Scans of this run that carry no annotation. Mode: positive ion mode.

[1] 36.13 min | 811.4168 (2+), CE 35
308.2381; 5
439.2452; 3
456.2833; 4
665.8551; 11
666.5040; 10
679.7720; 39
680.4934; 47
681.4152; 5
722.6191; 19
723.5197; 6
727.6853; 7
728.5812; 4
736.3790; 100
737.0845; 85
788.0902; 24
789.0180; 6
792.9327; 6
793.6140; 14
801.6255; 8
994.4555; 5
995.3792; 4
1065.4563; 13
1066.4976; 9
1164.4414; 26
1165.4625; 19
1166.5347; 5
1221.6169; 11
1222.5458; 7

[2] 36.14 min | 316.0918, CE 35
128.9585; 4
147.1540; 7
151.1301; 4
160.9277; 8
169.0408; 4
222.1317; 20
234.1867; 5
245.1513; 5
250.1884; 8
252.2260; 6
256.0528; 9
261.0386; 100
269.1654; 5
270.1542; 5
273.1265; 68
274.9818; 18
279.1132; 12
280.2507; 20
284.0275; 5
286.9619; 12
288.0491; 6
289.0195; 7
294.0676; 15
295.9026; 6
297.3099; 83
298.2415; 73
300.2747; 15
306.1549; 11

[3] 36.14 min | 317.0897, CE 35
113.1451; 8
131.1091; 31
151.0516; 10
160.9958; 10
194.9071; 8
223.0697; 9
226.9086; 16
227.9850; 4
238.2931; 12
252.1328; 3
253.1077; 9
258.1880; 5
261.1327; 46
262.1150; 8
263.3244; 7
268.1146; 3
270.2308; 4
271.1848; 20
273.0943; 11
274.0988; 20
274.7844; 4
275.9908; 6
280.2755; 16
289.7766; 8
298.3725; 100
299.2449; 22
307.7706; 14
309.1964; 10

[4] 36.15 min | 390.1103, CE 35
139.0854; 12
164.0663; 20
237.1411; 7
300.1065; 8
308.1088; 100
314.1307; 16
315.0351; 11
322.2072; 7
328.8238; 9
331.2726; 14
332.3539; 21
333.9150; 16
335.1581; 16
336.1791; 7
343.3632; 25
344.2914; 23
354.1444; 18
357.0279; 11
361.8034; 18
363.0147; 12
364.1468; 8
366.6691; 29
368.1906; 12
371.2002; 44
372.2927; 61
374.8823; 25
380.0830; 10
380.7756; 12

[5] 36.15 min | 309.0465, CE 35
175.1240; 3
176.0567; 6
181.0692; 5
197.0009; 2
202.0053; 10
203.0432; 18
209.1220; 10
210.1664; 10
239.1064; 2
244.0919; 9
245.0155; 83
246.1176; 11
264.9677; 2
265.8895; 7
266.9852; 41
267.9944; 6
279.9908; 12
281.0189; 100
282.1349; 4
290.3018; 3
291.1492; 9

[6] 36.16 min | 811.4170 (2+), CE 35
308.2134; 3
666.0494; 12
666.9807; 2
680.1274; 45
681.0584; 8
722.6957; 12
723.6548; 2
727.7360; 5
728.5130; 2
736.6154; 100
737.5540; 18
787.8745; 11
788.4746; 8
789.1439; 4
793.2556; 7
794.0376; 4
801.7886; 6
994.5457; 3
995.4996; 2
1065.5658; 7
1066.5227; 3
1164.5681; 14
1165.5996; 12
1166.6531; 3
1221.5519; 6
1222.4949; 4

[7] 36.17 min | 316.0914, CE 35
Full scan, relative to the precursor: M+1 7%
138.0757; 8
173.1070; 14
178.2046; 9
188.9198; 8
212.0722; 8
217.8344; 21
227.1445; 10
229.9477; 9
236.8947; 12
244.3094; 19
245.9945; 24
250.2729; 20
254.2289; 14
258.0549; 42
260.9803; 100
262.0843; 9
271.8696; 17
272.8698; 25
273.7635; 24
275.1695; 20
286.0355; 10
288.0481; 44
290.8152; 11
292.9374; 36
300.3407; 22
301.8538; 39
306.2926; 10
306.9466; 22

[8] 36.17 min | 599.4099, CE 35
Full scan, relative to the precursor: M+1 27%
181.2068; 5
183.1967; 4
203.1923; 11
207.0332; 6
209.2144; 4
211.2581; 6
221.1604; 100
235.2220; 4
247.2473; 11
275.1500; 4
299.2841; 9
301.1380; 4
355.2297; 5
359.3759; 4
365.2412; 7
373.2881; 7
389.4272; 4
391.2791; 38
419.4217; 15
425.3663; 5
427.2831; 26
441.2891; 9
453.3934; 7
507.2976; 39
525.4119; 5
543.3844; 6
563.4424; 6
581.3936; 40

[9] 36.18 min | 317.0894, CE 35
106.9974; 5
131.1535; 34
133.0095; 8
145.1378; 9
150.9804; 5
169.1035; 7
178.8790; 5
185.2195; 5
191.1843; 5
206.9777; 4
227.2039; 20
228.2037; 5
246.1383; 4
253.1030; 9
255.1839; 4
261.0697; 32
262.0434; 19
271.1650; 26
273.0089; 10
274.0372; 14
275.1970; 14
280.1313; 15
289.0533; 5
295.3234; 6
298.2111; 100
299.2273; 49
300.1562; 5
308.2413; 12

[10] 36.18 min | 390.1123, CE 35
185.9511; 7
251.2508; 5
263.1070; 5
266.2471; 14
286.8880; 16
293.7123; 5
297.7629; 15
308.0200; 100
321.8744; 19
325.2172; 9
331.9967; 6
333.6583; 9
343.6932; 18
344.4083; 6
346.1921; 9
348.3696; 6
354.2841; 9
358.4306; 12
362.1575; 8
371.1068; 18
372.1788; 71
373.0993; 10
374.0691; 9
375.0716; 13
375.9614; 6
381.0655; 22
382.0812; 8
387.7522; 10

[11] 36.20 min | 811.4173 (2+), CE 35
308.0831; 3
666.1232; 15
666.9186; 2
680.0705; 55
681.0516; 10
722.6533; 17
723.5687; 3
727.7143; 4
728.4886; 2
736.5613; 100
737.5388; 22
788.1033; 19
789.1188; 6
792.7432; 3
793.6109; 10
794.5546; 3
801.7578; 6
994.5735; 3
995.6158; 2
1065.4534; 7
1066.4818; 4
1164.5122; 16
1165.5732; 10
1166.5396; 3
1221.5625; 8
1222.6372; 5

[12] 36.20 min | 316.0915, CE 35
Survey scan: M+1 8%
173.1743; 10
175.2256; 18
184.2014; 10
203.2155; 10
216.2516; 18
219.0352; 19
220.9780; 21
221.9341; 12
225.9382; 19
227.1656; 14
239.2781; 11
240.9239; 23
260.8882; 100
261.8625; 16
269.1905; 18
270.9039; 12
273.0886; 52
275.0834; 24
279.0487; 33
287.1304; 20
288.1042; 16
294.2213; 25
295.3095; 19
297.2437; 87
299.1244; 16
303.9695; 17
308.1394; 48
313.7996; 13

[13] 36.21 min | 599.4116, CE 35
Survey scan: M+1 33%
181.1585; 5
207.1691; 5
209.1099; 5
211.2543; 4
221.0606; 100
235.2610; 4
247.1954; 8
281.1776; 4
287.2783; 5
289.1789; 3
299.2990; 15
301.1555; 4
317.2828; 4
325.1339; 3
327.3719; 3
331.1644; 3
355.2274; 6
365.3390; 9
373.2043; 5
391.3464; 31
419.3394; 12
427.3153; 24
441.1200; 4
453.5101; 5
507.2314; 29
525.2885; 3
563.4233; 5
581.4073; 30

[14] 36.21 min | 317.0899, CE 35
113.1492; 25
126.0701; 13
129.1540; 10
131.1466; 32
136.9212; 10
221.2275; 9
227.0728; 32
228.0261; 11
232.1694; 9
253.1960; 23
255.2076; 19
261.0218; 98
261.9823; 11
263.3114; 11
271.0274; 31
273.0079; 17
273.9684; 24
276.0430; 16
277.1411; 13
280.2606; 22
281.3427; 14
285.1390; 19
289.8824; 25
291.9584; 7
298.2385; 100
299.1917; 37
304.8535; 8
308.6764; 11

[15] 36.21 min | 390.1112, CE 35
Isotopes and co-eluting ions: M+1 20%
165.0823; 16
275.9617; 7
287.2114; 22
297.2643; 8
298.1352; 14
304.2079; 8
308.0484; 100
313.2149; 7
321.9573; 9
327.6920; 8
331.1314; 9
334.0594; 10
335.0657; 7
342.1404; 10
344.3734; 12
349.1269; 15
354.2741; 17
357.1945; 14
358.3815; 6
362.1912; 9
363.1953; 29
368.2206; 17
371.2345; 26
372.2156; 55
375.0024; 12
376.0156; 22
381.0045; 11
382.1200; 9

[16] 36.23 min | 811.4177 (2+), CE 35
308.2056; 5
456.2549; 3
538.2948; 3
666.1492; 22
666.9208; 5
679.9250; 60
680.7211; 43
722.6393; 25
723.5183; 7
727.7499; 9
736.3214; 100
737.0103; 100
737.8976; 8
788.1407; 35
789.0770; 6
793.2395; 11
794.1556; 5
801.6889; 11
994.4758; 5
995.4734; 4
1065.5012; 12
1066.5284; 8
1164.5657; 28
1165.5259; 18
1166.5433; 6
1221.5801; 10
1222.5599; 9
1223.6372; 3

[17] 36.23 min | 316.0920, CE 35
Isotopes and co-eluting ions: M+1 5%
133.1204; 25
145.0047; 11
162.1867; 12
187.0831; 13
199.9875; 10
211.2340; 11
216.0942; 11
221.9035; 9
223.2055; 8
240.2278; 24
243.2141; 11
252.7433; 17
255.1501; 14
260.9278; 60
261.9874; 13
262.8342; 11
264.9451; 10
269.8202; 61
273.0134; 71
275.0685; 18
279.0906; 12
282.0300; 22
283.1805; 10
286.3458; 45
297.2000; 44
298.2798; 100
300.9695; 15
309.1125; 20

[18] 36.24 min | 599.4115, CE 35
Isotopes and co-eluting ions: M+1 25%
181.0807; 4
199.1993; 3
203.2502; 11
207.1901; 7
209.1172; 5
211.1672; 4
221.2188; 100
235.1362; 4
239.0831; 3
247.1856; 10
281.1611; 4
299.2174; 12
311.2343; 3
327.3343; 3
365.3723; 7
373.2867; 5
391.3307; 32
401.3511; 4
419.3099; 16
425.4985; 4
427.3551; 22
441.4748; 3
453.3458; 5
506.8416; 6
507.4666; 21
525.4026; 5
563.3951; 6
581.2604; 32

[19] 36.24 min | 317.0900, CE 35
131.1399; 7
135.1232; 4
175.1532; 9
182.1943; 5
203.0409; 6
227.0011; 6
227.8721; 6
228.9020; 6
231.0804; 6
233.0153; 11
238.8424; 5
253.0657; 11
257.2480; 4
261.0120; 33
262.0745; 7
263.0107; 11
271.0441; 10
273.1573; 12
274.0824; 6
275.9635; 13
281.3099; 8
288.0512; 7
288.6809; 4
298.2430; 100
299.2387; 30
301.1008; 4
307.9102; 19
309.3731; 6

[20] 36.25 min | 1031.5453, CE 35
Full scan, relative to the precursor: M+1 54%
546.0381; 12
707.3600; 22
745.3545; 14
798.8068; 22
891.7238; 27
905.1541; 22
925.8026; 39
957.3574; 22
971.4980; 25
976.0056; 28
1005.5211; 32
1008.7900; 18
1013.1404; 24
1015.7904; 23
1016.8263; 100
1021.0319; 6
1026.6062; 15

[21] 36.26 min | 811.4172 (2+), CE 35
456.2414; 2
665.8223; 9
666.5494; 7
679.8215; 28
680.5333; 31
722.3553; 7
723.0931; 8
727.6423; 4
736.5831; 100
737.5606; 17
788.0820; 15
788.9144; 6
793.2471; 8
794.0500; 4
801.6548; 7
994.4879; 4
995.5081; 3
1065.4512; 7
1066.4517; 4
1164.5188; 18
1165.5337; 12
1166.5736; 4
1221.5526; 7
1222.6548; 7

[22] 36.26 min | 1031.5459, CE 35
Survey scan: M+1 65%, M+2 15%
397.1495; 25
452.1782; 23
605.0404; 24
622.1350; 21
661.7012; 35
705.2542; 31
765.1613; 16
869.1865; 100
883.3594; 46
890.5012; 53
924.9829; 55
938.0167; 24
941.5651; 26
966.5476; 23
991.1353; 25
1001.5624; 13
1007.7974; 51
1013.2239; 19
1015.5364; 98
1016.4268; 46

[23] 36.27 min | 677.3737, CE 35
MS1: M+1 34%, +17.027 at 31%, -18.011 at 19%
522.2957; 2
541.9807; 6
543.1461; 5
555.8073; 4
558.7893; 100
570.4227; 4
603.4196; 2
649.1443; 3
656.8652; 2
659.3434; 3
663.0604; 6

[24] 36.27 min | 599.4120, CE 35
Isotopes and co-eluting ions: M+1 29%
203.2229; 12
209.2463; 4
221.2201; 100
235.2157; 5
247.1646; 10
263.2873; 4
281.1857; 3
285.2205; 3
287.2915; 6
299.1628; 16
301.2272; 3
311.3876; 3
313.3303; 3
327.3168; 3
365.2549; 5
373.4099; 3
389.2631; 3
391.3604; 32
401.4131; 3
419.3669; 11
427.2917; 24
441.3149; 5
453.4391; 4
507.2769; 32
525.5214; 5
543.3433; 5
563.4211; 9
581.4926; 30

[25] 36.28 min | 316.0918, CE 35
101.0090; 8
137.1753; 12
145.9828; 11
152.0721; 11
170.0339; 7
186.1859; 16
191.2354; 21
215.2739; 9
219.0711; 11
225.8603; 11
227.0641; 12
240.9950; 6
252.0004; 12
255.2665; 12
261.0766; 86
265.1409; 10
268.2952; 11
269.0152; 8
270.1073; 14
272.0092; 16
273.0463; 53
284.1532; 24
297.1620; 88
298.2053; 100
299.2138; 10
300.1718; 8
307.6678; 8
308.7780; 27

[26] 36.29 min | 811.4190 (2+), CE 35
308.2803; 3
456.3572; 2
666.1127; 12
666.9426; 3
679.8412; 30
680.6248; 30
722.3776; 8
723.0988; 8
727.7590; 5
736.5660; 100
737.4985; 22
787.8674; 11
788.5991; 11
793.2446; 5
794.0301; 5
801.7022; 6
994.4451; 5
995.4699; 2
1065.4178; 7
1066.4622; 5
1164.5337; 18
1165.5615; 11
1166.5383; 3
1221.5715; 6
1222.6023; 4

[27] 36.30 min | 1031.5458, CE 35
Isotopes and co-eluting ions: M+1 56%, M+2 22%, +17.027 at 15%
653.2877; 11
731.4238; 36
869.6526; 13
984.4230; 100
1002.7284; 11
1015.1885; 32
1022.2839; 56

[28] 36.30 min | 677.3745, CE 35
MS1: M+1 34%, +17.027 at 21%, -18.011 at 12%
412.9187; 3
455.4097; 2
465.3385; 2
470.1107; 2
483.1925; 3
518.4506; 3
529.2741; 3
535.1604; 9
548.6977; 9
558.7528; 100
559.6395; 5
572.2971; 2
576.2469; 3
586.4615; 2
589.2244; 2
601.2678; 2
602.8857; 4
645.1204; 3
659.1900; 8
661.9359; 4
663.1437; 2

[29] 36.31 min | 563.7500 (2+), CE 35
400.3997; 9
433.3306; 8
441.5892; 8
456.5682; 14
460.1077; 10
462.4250; 44
467.6072; 8
471.5502; 38
475.7540; 27
477.1199; 16
484.5280; 12
498.4351; 8
515.1026; 8
518.7142; 8
531.4118; 21
534.0109; 100
535.0132; 34
536.5242; 24
537.3062; 11
542.6153; 68
545.0121; 22
546.0756; 14
547.1796; 12
548.4267; 9
549.7712; 13
552.2542; 26
554.1467; 21
706.9532; 10

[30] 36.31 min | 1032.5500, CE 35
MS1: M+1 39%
648.7472; 63
683.6725; 7
732.0001; 13
866.9111; 100
876.2981; 7
969.1963; 38
972.5483; 16
1000.5295; 19
1014.2278; 8

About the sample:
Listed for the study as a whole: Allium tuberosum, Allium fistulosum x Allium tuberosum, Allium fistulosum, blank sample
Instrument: LTQ-FT (Thermo Fisher Scientific)
Sample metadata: cultivar: Nissatonegi; organism: Allium fistulosum; tissue: leaf
Study: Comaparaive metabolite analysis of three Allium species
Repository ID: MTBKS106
